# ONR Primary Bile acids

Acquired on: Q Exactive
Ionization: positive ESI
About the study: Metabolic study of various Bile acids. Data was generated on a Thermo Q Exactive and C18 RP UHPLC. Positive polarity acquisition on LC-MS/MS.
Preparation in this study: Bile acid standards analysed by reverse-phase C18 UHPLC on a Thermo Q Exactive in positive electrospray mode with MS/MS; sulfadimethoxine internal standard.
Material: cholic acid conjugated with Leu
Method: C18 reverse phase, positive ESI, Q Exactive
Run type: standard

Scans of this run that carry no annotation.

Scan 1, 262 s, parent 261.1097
261.109   100; 84.960   12; 214.217   5; 257.228   3; 90.977   3; 216.872   3; 81.040   2; 74.066   2; 118.159   2; 119.852   2

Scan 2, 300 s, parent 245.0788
245.078   100; 240.910   95; 84.960   65; 222.899   57; 148.899   15; 194.904   13; 212.915   11; 136.177   9; 142.997   9; 102.970   8

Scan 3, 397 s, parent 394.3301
394.329   100; 80.948   16; 365.308   3; 242.848   3; 109.106   3; 175.952   3; 319.719   3; 230.747   3; 379.317   3; 266.817   3

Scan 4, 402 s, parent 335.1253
335.125   100; 80.948   21; 223.970   6; 106.085   5; 67.958   5

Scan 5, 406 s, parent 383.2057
383.204   100; 80.948   24; 327.141   13; 265.749   7; 299.904   7; 361.255   7; 163.199   7; 189.978   7; 246.739   7; 277.973   7

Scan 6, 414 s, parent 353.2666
353.266   100; 230.140   27; 80.948   13; 185.822   4; 349.672   4; 337.829   3; 102.065   3; 179.097   3; 165.982   3; 109.885   3

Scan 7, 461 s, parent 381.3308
381.330   100; 129.048   18; 145.043   12; 80.948   9; 365.299   5; 131.027   4; 363.319   3; 345.691   3; 185.096   2; 369.672   2

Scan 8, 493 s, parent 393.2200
329.177   100; 309.151   45; 347.188   38; 327.161   26; 307.135   18; 311.166   16; 80.948   9; 330.180   6; 58.980   5; 393.225   5

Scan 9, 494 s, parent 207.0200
115.964   100; 133.975   38; 184.002   14; 165.991   7; 113.964   5; 165.114   5; 116.972   5; 156.991   4; 80.948   4; 131.974   4

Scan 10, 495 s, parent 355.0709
91.057   100; 285.009   47; 355.070   44; 73.047   36; 95.016   29; 93.037   23; 268.978   16; 117.073   14; 79.021   14; 131.089   13

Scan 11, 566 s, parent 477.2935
253.042   100; 309.104   58; 57.070   56; 365.168   34; 254.045   17; 366.172   6; 451.066   6; 397.761   5; 266.023   5; 65.064   5

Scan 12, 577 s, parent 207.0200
115.964   100; 133.975   37; 184.002   15; 165.991   9; 116.972   5; 156.991   5; 165.114   3; 138.980   3; 116.053   2

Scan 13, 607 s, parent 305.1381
193.013   100; 305.138   20; 165.018   11; 76.039   6; 194.016   5; 126.132   5; 183.102   5; 110.027   5; 130.980   4; 63.941   4

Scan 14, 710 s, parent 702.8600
226.952   100; 158.964   49; 90.977   45; 362.926   13; 660.791   3; 329.375   3; 538.364   3; 501.879   3; 445.180   3; 294.938   3

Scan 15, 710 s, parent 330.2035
124.087   100; 207.124   99; 165.114   87; 166.098   20; 148.087   12; 83.061   10; 230.140   7; 208.127   7; 125.071   4; 166.117   4

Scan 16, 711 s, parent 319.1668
319.166   100; 90.977   10; 64.978   4; 80.948   3; 273.211   3; 146.154   3; 218.869   3; 303.136   3; 137.976   3; 198.854   3

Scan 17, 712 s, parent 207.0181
115.964   100; 133.975   35; 184.002   15; 165.991   8; 116.972   5; 156.991   4; 165.113   4; 148.087   2
